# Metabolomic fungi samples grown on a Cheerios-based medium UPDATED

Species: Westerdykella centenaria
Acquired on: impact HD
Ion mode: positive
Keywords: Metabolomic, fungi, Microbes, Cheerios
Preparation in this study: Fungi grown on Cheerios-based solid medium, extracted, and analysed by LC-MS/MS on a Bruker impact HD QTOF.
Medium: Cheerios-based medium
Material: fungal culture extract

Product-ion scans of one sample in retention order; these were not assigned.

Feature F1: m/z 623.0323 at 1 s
pk 269.935 4 / pk 289.943 5 / pk 331.951 8 / pk 333.948 4 / pk 351.961 7 / pk 353.954 4 / pk 393.971 18 / pk 395.968 4 / pk 413.974 10 / pk 415.973 12 / pk 455.987 18 / pk 457.983 7 / pk 475.994 18 / pk 477.989 32 / pk 540.006 91 / pk 541.005 11 / pk 558.017 29 / pk 559.019 5 / pk 623.032 100

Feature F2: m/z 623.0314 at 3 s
pk 289.943 6 / pk 291.936 5 / pk 331.955 8 / pk 333.948 5 / pk 349.963 4 / pk 351.958 7 / pk 373.963 4 / pk 393.969 17 / pk 413.976 11 / pk 415.972 11 / pk 455.988 17 / pk 457.984 4 / pk 475.992 16 / pk 477.989 29 / pk 540.005 81 / pk 541.007 9 / pk 558.016 27 / pk 623.031 100

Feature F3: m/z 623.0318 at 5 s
pk 289.939 4 / pk 311.949 4 / pk 331.953 8 / pk 333.949 4 / pk 351.959 8 / pk 353.954 6 / pk 373.961 4 / pk 393.969 19 / pk 395.966 5 / pk 413.975 8 / pk 415.976 12 / pk 455.988 18 / pk 475.992 15 / pk 477.989 32 / pk 478.992 4 / pk 540.006 80 / pk 541.009 8 / pk 558.016 28 / pk 623.032 100

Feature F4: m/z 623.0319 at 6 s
pk 289.943 6 / pk 290.930 4 / pk 291.942 4 / pk 331.956 7 / pk 351.958 5 / pk 393.972 20 / pk 413.974 10 / pk 415.973 7 / pk 455.985 12 / pk 457.987 4 / pk 475.992 15 / pk 477.989 28 / pk 540.005 82 / pk 541.007 9 / pk 558.017 23 / pk 623.032 100

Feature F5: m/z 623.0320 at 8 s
pk 269.936 4 / pk 290.928 4 / pk 329.958 4 / pk 331.954 11 / pk 333.945 4 / pk 351.958 6 / pk 353.956 6 / pk 373.962 4 / pk 393.972 20 / pk 395.963 4 / pk 411.984 4 / pk 413.976 10 / pk 415.973 11 / pk 455.987 19 / pk 457.984 5 / pk 475.994 18 / pk 477.989 32 / pk 540.005 90 / pk 541.011 10 / pk 558.016 29 / pk 623.031 100

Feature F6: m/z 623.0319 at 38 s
pk 289.940 4 / pk 290.926 4 / pk 331.954 9 / pk 351.962 7 / pk 353.955 4 / pk 393.970 19 / pk 395.965 4 / pk 413.978 11 / pk 415.973 12 / pk 416.955 4 / pk 455.988 16 / pk 457.977 4 / pk 475.992 19 / pk 477.988 33 / pk 540.005 79 / pk 541.008 10 / pk 558.016 25 / pk 559.020 4 / pk 623.032 100

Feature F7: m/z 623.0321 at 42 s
pk 289.943 6 / pk 331.955 9 / pk 351.961 6 / pk 393.971 13 / pk 413.977 9 / pk 415.972 11 / pk 416.961 4 / pk 455.988 16 / pk 457.984 4 / pk 475.995 12 / pk 477.989 30 / pk 540.007 74 / pk 541.008 11 / pk 558.016 32 / pk 559.019 4 / pk 623.032 100

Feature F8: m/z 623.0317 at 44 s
pk 287.947 4 / pk 289.945 5 / pk 290.926 4 / pk 331.953 9 / pk 351.959 8 / pk 373.962 5 / pk 391.976 4 / pk 393.968 15 / pk 395.967 4 / pk 413.975 13 / pk 415.973 13 / pk 455.987 19 / pk 457.984 6 / pk 475.994 19 / pk 477.989 28 / pk 540.006 83 / pk 541.005 9 / pk 558.016 32 / pk 559.019 4 / pk 623.032 100

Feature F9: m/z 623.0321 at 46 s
pk 125.990 4 / pk 289.943 7 / pk 291.940 4 / pk 331.953 7 / pk 333.950 5 / pk 351.959 6 / pk 393.971 15 / pk 413.979 9 / pk 415.972 14 / pk 455.988 19 / pk 457.983 4 / pk 475.993 19 / pk 477.990 33 / pk 478.986 5 / pk 540.005 89 / pk 541.008 9 / pk 558.017 28 / pk 623.033 100

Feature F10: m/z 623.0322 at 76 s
pk 269.938 5 / pk 331.952 8 / pk 351.960 6 / pk 393.970 20 / pk 413.977 11 / pk 415.974 9 / pk 455.986 16 / pk 457.985 6 / pk 475.992 20 / pk 477.989 31 / pk 540.005 83 / pk 541.008 7 / pk 558.017 25 / pk 623.031 100

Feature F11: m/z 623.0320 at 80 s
pk 269.935 4 / pk 274.933 4 / pk 289.942 7 / pk 291.939 4 / pk 331.954 7 / pk 351.961 7 / pk 352.945 4 / pk 353.954 4 / pk 393.971 17 / pk 413.976 9 / pk 415.971 12 / pk 455.985 14 / pk 457.982 5 / pk 475.993 15 / pk 477.988 27 / pk 540.005 83 / pk 541.010 11 / pk 558.014 24 / pk 623.032 100

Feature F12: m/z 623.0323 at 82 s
pk 287.947 4 / pk 289.941 8 / pk 290.927 5 / pk 291.940 4 / pk 331.956 10 / pk 333.950 6 / pk 351.956 5 / pk 393.970 17 / pk 395.966 4 / pk 413.978 10 / pk 415.970 10 / pk 455.991 14 / pk 475.994 20 / pk 477.991 29 / pk 540.006 88 / pk 541.009 10 / pk 558.017 29 / pk 559.014 4 / pk 623.032 100

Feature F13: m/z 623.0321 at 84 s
pk 269.938 5 / pk 287.946 4 / pk 289.942 8 / pk 290.926 5 / pk 331.957 9 / pk 351.959 8 / pk 373.962 5 / pk 393.970 19 / pk 413.978 11 / pk 415.972 12 / pk 455.988 12 / pk 457.986 6 / pk 475.991 20 / pk 477.990 35 / pk 540.006 92 / pk 541.009 9 / pk 558.017 26 / pk 559.016 5 / pk 623.033 100

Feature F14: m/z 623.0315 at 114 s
pk 269.938 4 / pk 287.946 4 / pk 289.944 6 / pk 329.957 4 / pk 331.954 9 / pk 333.950 4 / pk 351.960 6 / pk 393.969 17 / pk 413.973 9 / pk 415.971 11 / pk 455.987 15 / pk 457.983 6 / pk 475.993 22 / pk 477.989 32 / pk 540.005 77 / pk 541.013 7 / pk 558.018 30 / pk 559.016 5 / pk 623.032 100

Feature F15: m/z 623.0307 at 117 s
pk 204.975 4 / pk 269.937 4 / pk 289.943 5 / pk 329.959 5 / pk 331.954 8 / pk 351.960 7 / pk 353.955 4 / pk 393.971 17 / pk 395.968 4 / pk 413.973 13 / pk 415.971 10 / pk 455.986 18 / pk 457.984 5 / pk 475.992 15 / pk 477.989 37 / pk 478.991 4 / pk 540.007 83 / pk 541.006 10 / pk 558.016 28 / pk 623.032 100

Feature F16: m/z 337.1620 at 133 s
pk 107.085 6 / pk 123.042 5 / pk 123.079 20 / pk 135.079 7 / pk 179.063 6 / pk 181.088 7 / pk 209.079 6 / pk 261.152 7 / pk 279.161 5 / pk 335.148 13 / pk 337.163 100

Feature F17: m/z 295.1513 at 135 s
pk 93.066 4 / pk 109.100 3 / pk 111.080 4 / pk 119.083 4 / pk 123.042 4 / pk 123.079 6 / pk 124.041 3 / pk 137.095 3 / pk 144.085 3 / pk 145.064 3 / pk 145.089 3 / pk 148.074 3 / pk 160.113 10 / pk 161.096 4 / pk 162.090 3 / pk 168.065 5 / pk 173.075 4 / pk 179.067 3 / pk 188.107 12 / pk 189.107 3 / pk 206.115 19 / pk 207.119 6 / pk 209.119 3 / pk 220.132 8 / pk 221.135 4 / pk 222.113 3 / pk 224.128 100 / pk 225.130 21 / pk 236.138 3 / pk 237.108 6 / pk 238.134 3 / pk 242.147 4 / pk 278.174 11 / pk 279.175 5 / pk 293.174 3 / pk 295.156 7

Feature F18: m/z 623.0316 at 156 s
pk 289.941 5 / pk 329.959 4 / pk 331.954 6 / pk 351.959 6 / pk 393.971 15 / pk 413.975 8 / pk 415.972 10 / pk 455.987 15 / pk 475.991 14 / pk 477.989 32 / pk 478.993 4 / pk 540.006 81 / pk 541.007 8 / pk 558.016 25 / pk 623.032 100

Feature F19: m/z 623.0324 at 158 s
pk 289.939 5 / pk 331.953 10 / pk 349.964 4 / pk 351.961 5 / pk 393.970 19 / pk 413.974 12 / pk 415.972 10 / pk 455.987 17 / pk 475.994 14 / pk 477.988 33 / pk 540.006 84 / pk 541.009 11 / pk 558.017 29 / pk 623.030 100

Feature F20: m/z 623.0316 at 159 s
pk 245.934 4 / pk 331.951 5 / pk 351.960 7 / pk 393.970 16 / pk 395.966 5 / pk 413.976 10 / pk 415.972 10 / pk 455.987 14 / pk 457.980 4 / pk 475.991 19 / pk 477.990 31 / pk 478.983 4 / pk 540.007 75 / pk 541.007 10 / pk 558.018 25 / pk 623.032 100

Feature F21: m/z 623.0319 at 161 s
pk 247.932 5 / pk 289.941 9 / pk 291.938 5 / pk 331.954 12 / pk 351.962 8 / pk 353.957 4 / pk 393.971 17 / pk 413.979 15 / pk 415.975 14 / pk 455.987 14 / pk 457.981 7 / pk 475.993 17 / pk 477.990 34 / pk 540.007 83 / pk 541.011 9 / pk 558.017 31 / pk 559.021 5 / pk 623.033 100

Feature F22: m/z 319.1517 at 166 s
pk 83.049 2 / pk 93.071 3 / pk 97.065 4 / pk 102.091 3 / pk 105.066 2 / pk 107.051 3 / pk 109.067 3 / pk 121.102 2 / pk 122.103 3 / pk 123.078 2 / pk 126.054 2 / pk 132.081 3 / pk 137.096 3 / pk 146.062 4 / pk 147.081 3 / pk 149.059 4 / pk 158.107 3 / pk 159.117 2 / pk 160.082 3 / pk 204.076 2 / pk 261.110 3 / pk 261.149 3 / pk 317.144 4 / pk 319.152 100

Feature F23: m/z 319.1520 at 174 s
pk 93.071 3 / pk 107.050 3 / pk 109.063 3 / pk 119.050 3 / pk 121.064 100 / pk 121.102 3 / pk 122.068 10 / pk 123.080 3 / pk 129.069 5 / pk 133.064 6 / pk 135.043 4 / pk 137.059 6 / pk 145.063 3 / pk 147.081 14 / pk 148.081 3 / pk 150.091 5 / pk 159.081 18 / pk 159.116 3 / pk 161.058 16 / pk 162.063 3 / pk 171.079 7 / pk 175.074 3 / pk 185.092 2 / pk 187.073 3 / pk 196.085 3 / pk 201.088 3 / pk 209.105 4 / pk 213.089 3 / pk 216.137 3 / pk 227.142 8 / pk 228.148 3 / pk 237.130 5 / pk 238.129 5 / pk 255.139 12 / pk 256.145 2 / pk 319.151 43

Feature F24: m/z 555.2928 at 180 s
pk 121.062 3 / pk 135.079 5 / pk 160.092 4 / pk 161.091 5 / pk 163.074 4 / pk 181.082 4 / pk 189.090 3 / pk 193.085 4 / pk 209.079 8 / pk 223.103 5 / pk 235.094 4 / pk 237.109 9 / pk 243.142 3 / pk 249.076 5 / pk 251.124 4 / pk 255.117 5 / pk 259.113 4 / pk 267.114 4 / pk 269.129 4 / pk 277.141 4 / pk 279.120 6 / pk 281.129 4 / pk 283.113 4 / pk 289.141 100 / pk 290.145 11 / pk 291.119 8 / pk 293.152 3 / pk 295.147 6 / pk 299.111 16 / pk 307.120 3 / pk 313.165 4 / pk 329.154 7 / pk 331.150 5 / pk 357.159 4 / pk 372.149 4 / pk 373.114 4

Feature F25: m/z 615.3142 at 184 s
pk 121.065 7 / pk 123.044 9 / pk 137.055 9 / pk 161.062 7 / pk 183.064 6 / pk 195.102 4 / pk 197.078 14 / pk 205.086 7 / pk 209.079 10 / pk 209.117 14 / pk 223.094 5 / pk 225.112 7 / pk 251.128 18 / pk 271.122 7 / pk 279.118 7 / pk 279.160 4 / pk 290.176 5 / pk 291.120 28 / pk 292.123 5 / pk 295.116 7 / pk 297.128 6 / pk 311.145 5 / pk 313.162 9 / pk 317.137 13 / pk 319.152 100 / pk 320.154 5 / pk 321.129 6 / pk 321.161 21 / pk 323.148 6 / pk 329.153 7 / pk 337.107 5 / pk 341.156 11 / pk 345.152 32 / pk 349.120 6 / pk 349.163 8 / pk 351.144 8

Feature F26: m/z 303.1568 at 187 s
pk 83.051 3 / pk 93.069 3 / pk 95.084 2 / pk 97.064 5 / pk 109.065 6 / pk 111.043 4 / pk 117.070 3 / pk 119.082 3 / pk 121.064 100 / pk 121.102 4 / pk 122.066 7 / pk 123.043 3 / pk 123.078 11 / pk 128.066 4 / pk 129.067 5 / pk 131.084 3 / pk 137.095 6 / pk 145.100 4 / pk 147.079 5 / pk 147.118 3 / pk 148.990 2 / pk 153.093 2 / pk 156.090 3 / pk 157.088 2 / pk 159.117 2 / pk 161.094 3 / pk 169.091 6 / pk 171.077 2 / pk 181.100 3 / pk 183.089 3 / pk 196.090 3 / pk 216.074 7 / pk 243.113 4 / pk 283.131 4 / pk 301.143 35 / pk 303.155 15

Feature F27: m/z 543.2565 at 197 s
pk 123.040 7 / pk 125.060 6 / pk 133.065 6 / pk 147.080 7 / pk 167.070 12 / pk 181.083 10 / pk 183.063 9 / pk 184.071 14 / pk 185.081 100 / pk 186.085 19 / pk 208.089 13 / pk 209.121 9 / pk 223.094 10 / pk 225.111 15 / pk 247.093 24 / pk 249.106 7 / pk 251.128 13 / pk 262.105 6 / pk 265.105 10 / pk 267.121 18 / pk 269.138 35 / pk 271.130 7 / pk 275.147 21 / pk 277.106 20 / pk 277.144 15 / pk 279.119 11 / pk 279.160 6 / pk 291.118 20 / pk 292.155 9 / pk 293.156 43 / pk 297.173 18 / pk 317.138 12 / pk 319.151 85 / pk 320.157 9 / pk 321.161 9 / pk 541.266 9

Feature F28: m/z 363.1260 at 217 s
pk 121.065 8 / pk 122.069 6 / pk 143.085 4 / pk 147.078 4 / pk 149.043 6 / pk 159.079 4 / pk 163.018 5 / pk 175.075 6 / pk 177.037 6 / pk 187.074 8 / pk 193.031 4 / pk 195.046 10 / pk 199.058 5 / pk 203.051 4 / pk 203.109 7 / pk 205.033 6 / pk 213.038 4 / pk 215.050 4 / pk 217.036 4 / pk 219.051 4 / pk 219.099 3 / pk 221.027 6 / pk 225.037 5 / pk 231.047 5 / pk 233.028 27 / pk 234.028 5 / pk 235.053 3 / pk 259.042 7 / pk 261.025 6 / pk 275.077 3 / pk 279.032 100 / pk 280.037 25 / pk 281.029 7 / pk 294.056 18 / pk 301.140 8 / pk 361.162 74

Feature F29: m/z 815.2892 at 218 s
pk 265.108 4 / pk 287.089 100 / pk 288.092 16 / pk 289.095 3 / pk 305.101 12

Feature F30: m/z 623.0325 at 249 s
pk 123.080 5 / pk 209.078 4 / pk 291.935 4 / pk 331.951 7 / pk 333.947 4 / pk 351.960 4 / pk 353.952 5 / pk 393.970 14 / pk 413.975 8 / pk 415.972 13 / pk 455.989 13 / pk 457.984 6 / pk 475.993 20 / pk 477.989 32 / pk 540.006 79 / pk 541.009 10 / pk 558.016 24 / pk 623.031 100
